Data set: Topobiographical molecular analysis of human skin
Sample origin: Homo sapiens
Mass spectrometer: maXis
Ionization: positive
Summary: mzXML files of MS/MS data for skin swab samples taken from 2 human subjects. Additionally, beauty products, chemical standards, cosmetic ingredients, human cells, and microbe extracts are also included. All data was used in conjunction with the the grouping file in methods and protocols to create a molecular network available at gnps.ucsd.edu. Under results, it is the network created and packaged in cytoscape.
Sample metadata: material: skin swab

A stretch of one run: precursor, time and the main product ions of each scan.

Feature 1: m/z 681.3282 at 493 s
major (>30%): 337.106 / 365.136
moderate (5-30%): 338.107 / 366.138 / 367.142
minor (<5%): 214.197 / 339.101 / 365.681

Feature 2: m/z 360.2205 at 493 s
major (>30%): 105.033 / 163.075
moderate (5-30%): 164.077
minor (<5%): 100.935 / 106.037 / 184.890 / 222.116 / 279.086 / 288.946

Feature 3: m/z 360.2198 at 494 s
major (>30%): 105.033 / 163.075
moderate (5-30%): 164.079
minor (<5%): 107.039 / 107.966 / 114.859 / 141.112 / 162.917 / 163.018 / 165.081 / 192.946 / 249.111 / 307.188

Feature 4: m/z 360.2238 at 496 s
major (>30%): 105.033 / 163.075
moderate (5-30%): 164.080
minor (<5%): 105.012 / 106.036 / 107.964 / 221.119 / 237.111 / 319.136 / 343.144

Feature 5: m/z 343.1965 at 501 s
major (>30%): 105.033 / 163.076
moderate (5-30%): 106.036 / 141.115 / 164.075 / 165.079 / 305.219 / 318.245 / 325.095 / 341.266
minor (<5%): 135.103 / 162.988 / 240.239 / 341.195

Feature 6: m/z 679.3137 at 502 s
major (>30%): 337.105 / 365.136
moderate (5-30%): 338.110 / 366.140
minor (<5%): 283.261 / 367.145

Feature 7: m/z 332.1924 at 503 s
major (>30%): 105.034 / 149.059
moderate (5-30%): 150.062
minor (<5%): 106.035 / 107.966 / 151.067 / 285.113 / 295.181

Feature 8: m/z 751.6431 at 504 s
major (>30%): 117.088 / 132.990 / 173.153 / 231.196 / 233.174 / 269.242 / 285.204 / 308.245 / 355.290 / 365.140 / 721.547 / 746.551 / 748.410 / 749.578

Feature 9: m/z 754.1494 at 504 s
major (>30%): 751.569 / 752.074
moderate (5-30%): 115.112 / 173.150 / 174.153 / 262.252 / 289.241 / 337.104 / 365.136 / 366.133 / 369.264 / 542.908 / 752.002 / 752.578

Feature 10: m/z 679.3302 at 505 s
major (>30%): 337.104 / 365.136
moderate (5-30%): 338.106 / 366.139
minor (<5%): 243.099 / 367.143

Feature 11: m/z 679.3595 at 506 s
major (>30%): 337.103 / 365.136
moderate (5-30%): 338.107 / 366.139
minor (<5%): 339.107 / 367.143

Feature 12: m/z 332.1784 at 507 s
major (>30%): 105.033 / 149.059
moderate (5-30%): 150.063 / 247.104
minor (<5%): 111.081 / 135.068 / 148.138 / 148.999 / 151.061 / 151.154 / 280.200 / 313.282

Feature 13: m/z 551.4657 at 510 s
major (>30%): 173.155 / 231.195 / 327.768 / 539.914 / 540.412 / 542.391 / 542.890 / 548.427 / 548.931 / 549.425
moderate (5-30%): 175.133 / 243.174 / 269.718 / 543.390

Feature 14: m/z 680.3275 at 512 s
major (>30%): 337.105 / 365.135
moderate (5-30%): 338.108 / 366.139 / 367.141
minor (<5%): 339.111 / 396.956 / 677.619

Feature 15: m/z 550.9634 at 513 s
major (>30%): 173.149 / 233.091 / 233.170 / 251.117 / 272.191 / 328.272 / 338.109 / 369.253 / 527.993 / 539.902 / 540.412 / 542.885 / 548.424 / 548.928

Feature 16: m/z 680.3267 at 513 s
major (>30%): 337.104 / 365.136
moderate (5-30%): 338.108 / 366.138
minor (<5%): 339.112 / 367.142

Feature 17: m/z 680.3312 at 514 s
major (>30%): 337.105 / 365.136
moderate (5-30%): 338.106 / 339.108 / 366.136 / 367.145
minor (<5%): 283.258 / 339.970

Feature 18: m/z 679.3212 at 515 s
major (>30%): 337.104 / 365.137
moderate (5-30%): 338.107 / 366.140
minor (<5%): 283.262 / 367.144 / 676.601

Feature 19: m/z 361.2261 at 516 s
major (>30%): 163.075
moderate (5-30%): 105.033 / 106.036 / 164.077
minor (<5%): 141.117 / 165.080 / 243.101

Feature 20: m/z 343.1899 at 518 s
major (>30%): 105.034 / 163.076
moderate (5-30%): 164.077 / 308.748 / 341.267
minor (<5%): 91.054 / 143.107 / 165.127 / 183.148 / 211.130 / 259.119 / 261.114 / 273.820 / 290.182

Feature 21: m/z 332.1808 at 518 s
major (>30%): 105.033 / 149.059
moderate (5-30%): 150.064
minor (<5%): 106.042 / 122.929 / 278.193 / 291.935

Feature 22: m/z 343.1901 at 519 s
major (>30%): 105.033 / 163.075
moderate (5-30%): 106.036 / 110.071 / 164.078 / 165.078 / 173.134 / 175.104 / 209.077 / 234.127 / 341.263
minor (<5%): 341.180

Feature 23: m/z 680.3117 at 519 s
major (>30%): 337.103 / 365.136
moderate (5-30%): 338.108 / 366.138
minor (<5%): 115.111 / 184.887 / 185.134 / 283.262 / 284.258 / 322.719 / 339.110 / 347.289 / 365.089 / 367.138

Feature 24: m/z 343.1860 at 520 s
major (>30%): 105.033 / 163.076
moderate (5-30%): 106.037 / 164.079 / 341.268
minor (<5%): 178.111 / 179.057 / 191.072 / 231.863 / 301.134 / 325.198 / 327.203

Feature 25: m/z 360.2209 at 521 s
major (>30%): 163.075
moderate (5-30%): 105.033 / 106.038 / 164.079
minor (<5%): 123.943 / 131.951 / 158.965 / 210.953 / 226.949 / 261.175 / 334.981 / 340.351

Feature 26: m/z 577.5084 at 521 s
major (>30%): 173.152 / 337.104 / 568.934 / 569.433 / 569.936
moderate (5-30%): 227.200 / 233.170 / 243.176 / 261.115 / 327.766 / 338.114 / 399.324 / 571.912 / 575.430

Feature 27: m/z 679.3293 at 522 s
major (>30%): 337.105 / 365.136
moderate (5-30%): 338.106 / 366.140
minor (<5%): 283.260 / 339.111 / 367.141 / 676.610

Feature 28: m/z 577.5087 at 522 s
major (>30%): 173.152 / 231.196 / 337.104 / 568.932 / 569.435 / 569.933 / 571.408 / 571.912
moderate (5-30%): 115.114 / 117.091 / 227.197 / 272.194 / 301.220 / 338.105

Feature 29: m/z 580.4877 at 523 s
major (>30%): 568.937 / 569.434 / 569.938 / 571.406 / 577.443 / 577.946 / 578.451
moderate (5-30%): 115.111 / 117.094 / 173.156 / 233.177 / 243.173 / 298.740 / 571.916

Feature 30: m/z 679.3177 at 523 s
major (>30%): 337.104 / 365.136
moderate (5-30%): 338.106 / 366.139
minor (<5%): 283.267 / 339.112 / 676.604 / 677.604

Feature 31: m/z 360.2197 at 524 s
major (>30%): 163.075
moderate (5-30%): 105.033 / 164.078
minor (<5%): 106.036 / 249.918

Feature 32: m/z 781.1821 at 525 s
major (>30%): 115.114 / 159.140 / 233.171 / 283.261 / 298.741 / 365.136 / 366.138 / 453.367 / 772.093 / 772.573 / 777.179 / 777.922 / 778.584 / 779.218

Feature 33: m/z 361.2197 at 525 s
major (>30%): 105.033 / 163.075
moderate (5-30%): 164.077
minor (<5%): 107.969 / 149.025 / 156.946 / 162.904 / 164.117 / 192.950 / 221.116 / 266.935 / 359.216

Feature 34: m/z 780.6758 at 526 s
major (>30%): 115.114 / 117.091 / 173.152 / 175.132 / 226.949 / 231.190 / 269.712 / 283.258 / 337.099 / 365.130 / 366.142 / 467.066 / 778.680 / 778.920

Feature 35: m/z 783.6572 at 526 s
major (>30%): 780.592 / 781.096 / 781.594 / 782.099
moderate (5-30%): 115.112 / 173.153 / 256.276 / 365.136 / 395.361 / 617.845 / 779.606 / 779.923 / 780.681 / 782.033

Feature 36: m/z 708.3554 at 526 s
major (>30%): 365.136
moderate (5-30%): 366.139 / 367.135
minor (<5%): 137.097 / 141.093 / 151.071 / 291.188 / 320.331 / 363.245 / 377.238 / 496.339 / 622.482 / 663.458 / 706.528

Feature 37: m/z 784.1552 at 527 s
major (>30%): 780.597 / 781.095 / 781.600 / 782.090
moderate (5-30%): 117.091 / 173.155 / 175.135 / 359.262 / 365.135 / 366.142 / 780.895 / 781.262 / 782.516 / 782.597

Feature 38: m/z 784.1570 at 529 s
major (>30%): 173.153 / 780.593 / 781.091 / 781.596 / 782.096
moderate (5-30%): 115.113 / 117.094 / 175.129 / 231.192 / 233.176 / 309.220 / 365.136 / 366.149 / 782.598

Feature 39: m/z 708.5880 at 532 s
major (>30%): 365.135
moderate (5-30%): 366.139 / 367.141 / 383.140 / 439.202 / 663.455
minor (<5%): 243.103 / 283.260 / 327.076 / 328.077 / 440.207 / 495.266 / 496.265 / 664.446

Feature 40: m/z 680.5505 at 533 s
major (>30%): 337.104 / 365.136 / 663.455
moderate (5-30%): 327.078 / 338.107 / 366.139 / 383.142 / 439.203 / 664.456
minor (<5%): 233.176 / 384.143 / 440.208 / 495.268 / 665.462

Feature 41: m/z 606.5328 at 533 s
major (>30%): 115.111 / 117.090 / 173.151 / 231.193 / 255.236 / 261.107 / 289.237 / 337.108 / 365.132 / 597.954 / 598.453 / 598.951 / 600.422 / 600.930

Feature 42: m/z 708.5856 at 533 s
major (>30%): 365.136 / 366.138
moderate (5-30%): 327.076 / 367.139 / 383.140 / 439.203 / 440.208 / 495.266 / 496.273 / 607.383 / 663.455 / 664.459 / 665.468
minor (<5%): 705.562

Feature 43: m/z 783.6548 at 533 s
major (>30%): 780.595 / 781.096 / 781.599
moderate (5-30%): 115.075 / 115.111 / 117.090 / 173.152 / 185.129 / 231.195 / 365.138 / 427.308 / 773.090 / 781.673 / 782.099

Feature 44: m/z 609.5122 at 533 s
major (>30%): 598.457 / 606.468 / 606.969 / 607.469
moderate (5-30%): 115.109 / 117.092 / 173.153 / 175.137 / 269.717 / 337.092 / 597.951 / 598.953 / 600.422 / 600.932

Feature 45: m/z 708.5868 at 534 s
major (>30%): 365.136 / 663.454
moderate (5-30%): 327.078 / 366.139 / 367.139 / 383.141 / 439.203 / 440.203 / 495.266 / 664.454
minor (<5%): 384.140 / 441.206 / 496.268 / 708.587

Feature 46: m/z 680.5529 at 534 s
major (>30%): 337.105 / 365.136 / 663.453 / 664.457
moderate (5-30%): 327.078 / 328.080 / 338.106 / 366.139 / 383.140 / 384.144 / 439.205 / 440.207 / 495.265 / 665.462

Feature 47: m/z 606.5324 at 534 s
major (>30%): 365.136 / 597.954 / 598.455 / 598.959 / 600.432
moderate (5-30%): 115.111 / 117.090 / 173.154 / 225.173 / 255.233 / 337.104 / 366.136 / 419.974 / 600.933

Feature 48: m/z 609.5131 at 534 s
major (>30%): 597.957 / 598.455 / 606.467 / 606.968
moderate (5-30%): 115.110 / 117.093 / 173.155 / 279.192 / 337.105 / 365.140 / 600.434 / 600.940 / 607.474 / 607.971

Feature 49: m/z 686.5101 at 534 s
major (>30%): 184.889 / 185.131 / 204.156 / 213.026 / 214.165 / 218.164 / 270.697 / 286.192 / 305.205 / 349.193 / 385.144 / 426.309 / 542.903 / 665.463

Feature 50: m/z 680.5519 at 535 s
major (>30%): 337.105 / 365.136 / 383.141 / 439.203 / 663.453 / 664.455
moderate (5-30%): 327.077 / 338.110 / 366.138 / 384.141 / 495.265 / 496.270 / 607.392 / 665.461

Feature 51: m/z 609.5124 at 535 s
major (>30%): 606.467 / 606.968 / 607.472
moderate (5-30%): 115.112 / 116.111 / 173.153 / 231.196 / 269.715 / 597.951 / 598.458 / 598.961 / 600.933 / 601.436 / 607.970

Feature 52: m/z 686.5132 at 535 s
major (>30%): 125.095 / 143.076 / 149.130 / 155.048 / 214.153 / 239.835 / 272.192 / 315.188 / 329.072 / 337.098 / 381.242 / 385.150 / 574.380 / 684.501

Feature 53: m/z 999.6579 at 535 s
major (>30%): 337.104
moderate (5-30%): 338.107 / 339.107 / 685.435 / 686.441 / 687.448
minor (<5%): 267.881 / 323.223 / 335.185 / 336.949 / 338.161 / 498.369 / 685.530 / 785.529

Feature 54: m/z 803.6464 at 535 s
major (>30%): 141.113
moderate (5-30%): 111.016 / 112.086 / 142.115 / 175.136 / 439.206 / 463.310 / 495.263 / 551.330 / 663.447 / 691.426 / 733.514 / 735.512 / 801.677

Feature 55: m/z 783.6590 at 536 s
major (>30%): 780.594 / 781.095 / 781.595 / 782.090
moderate (5-30%): 115.109 / 117.090 / 173.155 / 175.134 / 231.198 / 233.173 / 262.255 / 365.133 / 366.139 / 775.075

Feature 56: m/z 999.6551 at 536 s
major (>30%): 337.105
moderate (5-30%): 338.109 / 685.432 / 686.439
minor (<5%): 486.935 / 687.441 / 703.434

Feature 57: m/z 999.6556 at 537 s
major (>30%): 337.104
moderate (5-30%): 338.108 / 339.113 / 685.436 / 686.435
minor (<5%): 184.890 / 496.270 / 663.451 / 687.447

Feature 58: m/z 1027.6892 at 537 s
major (>30%): 365.136
moderate (5-30%): 366.139 / 685.437
minor (<5%): 163.074 / 283.260 / 663.453 / 664.465 / 686.429 / 687.440

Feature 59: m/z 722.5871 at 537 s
major (>30%): 685.436
moderate (5-30%): 175.127 / 231.197 / 243.169 / 283.266 / 284.266 / 302.246 / 337.748 / 381.109 / 439.206 / 686.432 / 718.643 / 719.654 / 720.634

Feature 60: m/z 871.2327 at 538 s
major (>30%): 867.652 / 868.154 / 868.659 / 869.157
moderate (5-30%): 115.110 / 173.154 / 175.134 / 231.195 / 233.176 / 327.764 / 365.142 / 429.278 / 868.576 / 869.731

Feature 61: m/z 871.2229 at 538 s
major (>30%): 173.152 / 867.656 / 868.157 / 868.657 / 869.150
moderate (5-30%): 117.092 / 185.132 / 231.197 / 233.174 / 289.237 / 337.108 / 685.427 / 867.552 / 869.712

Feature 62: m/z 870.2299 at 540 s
major (>30%): 867.659 / 868.158 / 868.657
moderate (5-30%): 115.112 / 117.088 / 159.137 / 173.152 / 175.134 / 231.193 / 255.233 / 263.197 / 335.880 / 337.108 / 867.537

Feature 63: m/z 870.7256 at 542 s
major (>30%): 867.657 / 868.159 / 868.658 / 869.164
moderate (5-30%): 115.113 / 117.092 / 134.115 / 173.153 / 185.136 / 231.197 / 233.169 / 255.234 / 289.244 / 480.401

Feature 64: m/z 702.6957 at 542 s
major (>30%): 365.136
moderate (5-30%): 163.076 / 173.151 / 206.141 / 284.218 / 309.280 / 310.285 / 323.287 / 327.075 / 327.223 / 327.779 / 381.972 / 501.396 / 700.604

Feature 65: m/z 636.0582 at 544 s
major (>30%): 117.089 / 141.100 / 159.136 / 173.151 / 231.200 / 233.183 / 283.263 / 295.957 / 298.752 / 337.104 / 365.126 / 626.976 / 628.498 / 632.902

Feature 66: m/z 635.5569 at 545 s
major (>30%): 115.111 / 117.090 / 173.154 / 356.786 / 385.801 / 626.974 / 627.471 / 632.584 / 633.494 / 633.574 / 635.558
moderate (5-30%): 429.285 / 627.980 / 633.267

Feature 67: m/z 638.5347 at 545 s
major (>30%): 173.154 / 627.482 / 635.487 / 635.993 / 636.491 / 636.998
moderate (5-30%): 117.089 / 175.133 / 357.282 / 365.141 / 427.296 / 629.949 / 635.562 / 638.541

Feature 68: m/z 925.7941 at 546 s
major (>30%): 922.011 / 923.010
moderate (5-30%): 177.094 / 297.924 / 298.737 / 341.943 / 525.793 / 543.954 / 565.970 / 677.990 / 789.992 / 922.755 / 923.772 / 923.988

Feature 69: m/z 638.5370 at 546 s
major (>30%): 635.486 / 635.989 / 636.495
moderate (5-30%): 117.090 / 173.153 / 231.195 / 241.199 / 330.238 / 626.968 / 627.475 / 627.979 / 629.958 / 636.064 / 636.991

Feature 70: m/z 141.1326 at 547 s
major (>30%): 98.069 / 112.088 / 124.966 / 127.975

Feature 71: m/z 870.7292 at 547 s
major (>30%): 867.655 / 868.155 / 868.663
moderate (5-30%): 115.112 / 117.092 / 173.153 / 231.193 / 233.174 / 255.231 / 322.737 / 337.103 / 371.253 / 860.649 / 869.156

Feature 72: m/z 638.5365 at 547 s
major (>30%): 635.491 / 635.993 / 636.494
moderate (5-30%): 115.112 / 117.091 / 173.153 / 269.722 / 626.972 / 627.479 / 627.981 / 629.454 / 629.951 / 636.993 / 638.544

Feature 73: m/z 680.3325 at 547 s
major (>30%): 337.103 / 365.137
moderate (5-30%): 338.107 / 366.140
minor (<5%): 283.264 / 339.105 / 367.139 / 383.141 / 439.205 / 663.453 / 677.610 / 678.527

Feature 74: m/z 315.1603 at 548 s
major (>30%): 149.059
moderate (5-30%): 105.033 / 107.966 / 150.062 / 151.064 / 187.108 / 219.208
minor (<5%): 184.888

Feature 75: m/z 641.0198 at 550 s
major (>30%): 637.968 / 638.469 / 638.967
moderate (5-30%): 117.092 / 173.152 / 255.155 / 317.171 / 337.107 / 365.141 / 630.979 / 637.484 / 637.654 / 638.547 / 639.470

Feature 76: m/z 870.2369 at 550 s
major (>30%): 867.651 / 868.159 / 868.666
moderate (5-30%): 141.121 / 173.153 / 185.134 / 231.198 / 243.172 / 255.231 / 365.133 / 407.310 / 445.309 / 534.377 / 757.292

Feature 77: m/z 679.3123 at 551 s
major (>30%): 337.105 / 365.137
moderate (5-30%): 338.110 / 366.140
minor (<5%): 283.264 / 367.141 / 676.614

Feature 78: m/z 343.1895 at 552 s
major (>30%): 105.034 / 163.075
moderate (5-30%): 107.964 / 164.079 / 288.288
minor (<5%): 91.054 / 101.061 / 165.086 / 205.079 / 240.223 / 263.206 / 266.101 / 309.157 / 341.282

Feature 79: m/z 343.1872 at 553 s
major (>30%): 163.076
moderate (5-30%): 105.033 / 106.036 / 107.966 / 164.083 / 340.241
minor (<5%): 101.057 / 121.100 / 143.110 / 152.065 / 160.110 / 161.082 / 163.125 / 311.228

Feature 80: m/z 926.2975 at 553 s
major (>30%): 922.013
moderate (5-30%): 110.103 / 141.911 / 232.192 / 233.173 / 307.259 / 309.280 / 310.282 / 365.143 / 411.219 / 882.614 / 922.745 / 923.007 / 924.015

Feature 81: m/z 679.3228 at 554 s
major (>30%): 337.104 / 365.136
moderate (5-30%): 283.263 / 338.107 / 366.139
minor (<5%): 367.142 / 663.458

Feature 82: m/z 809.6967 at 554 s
major (>30%): 173.154 / 283.263 / 809.694
moderate (5-30%): 91.056 / 115.112 / 201.137 / 233.185 / 243.941 / 284.266 / 309.283 / 337.107 / 465.209 / 485.349 / 801.590

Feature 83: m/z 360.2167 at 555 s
major (>30%): 163.075
moderate (5-30%): 105.034 / 164.078
minor (<5%): 106.035

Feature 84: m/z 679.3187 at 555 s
major (>30%): 337.104 / 365.136
moderate (5-30%): 338.109 / 366.139
minor (<5%): 283.262 / 339.105 / 367.140 / 663.448

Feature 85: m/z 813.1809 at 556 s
major (>30%): 809.612 / 810.111 / 810.620
moderate (5-30%): 115.110 / 123.941 / 173.155 / 174.162 / 231.198 / 233.173 / 283.262 / 429.295 / 430.251 / 809.691 / 811.631

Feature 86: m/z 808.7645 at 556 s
major (>30%): 175.134 / 283.262
moderate (5-30%): 115.111 / 173.155 / 233.176 / 251.130 / 283.176 / 284.264 / 291.214 / 309.274 / 311.283 / 337.111 / 371.229 / 805.691

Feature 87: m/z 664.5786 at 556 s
major (>30%): 115.112 / 173.154 / 269.720 / 309.275 / 325.199 / 356.791 / 365.138 / 443.850 / 495.269 / 656.504 / 658.471 / 661.478 / 661.847 / 662.545

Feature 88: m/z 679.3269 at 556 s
major (>30%): 337.105 / 365.136
moderate (5-30%): 338.106 / 366.139 / 367.142
minor (<5%): 166.131 / 283.262 / 331.215 / 339.120 / 439.207 / 598.462 / 676.608 / 677.481 / 677.613

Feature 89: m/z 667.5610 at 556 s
major (>30%): 664.512 / 665.009 / 665.512
moderate (5-30%): 115.111 / 123.943 / 233.177 / 309.276 / 365.135 / 515.717 / 655.997 / 656.502 / 658.159 / 665.940 / 666.026

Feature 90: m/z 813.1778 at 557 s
major (>30%): 173.154 / 809.614 / 810.115 / 810.619 / 811.615
moderate (5-30%): 115.111 / 117.089 / 231.199 / 283.260 / 284.265 / 289.237 / 801.595 / 802.114 / 811.115

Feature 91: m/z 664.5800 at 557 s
major (>30%): 115.113 / 117.091 / 173.153 / 655.999 / 656.504 / 661.843
moderate (5-30%): 337.107 / 353.081 / 365.136 / 366.141 / 657.489 / 658.470 / 658.981 / 661.537
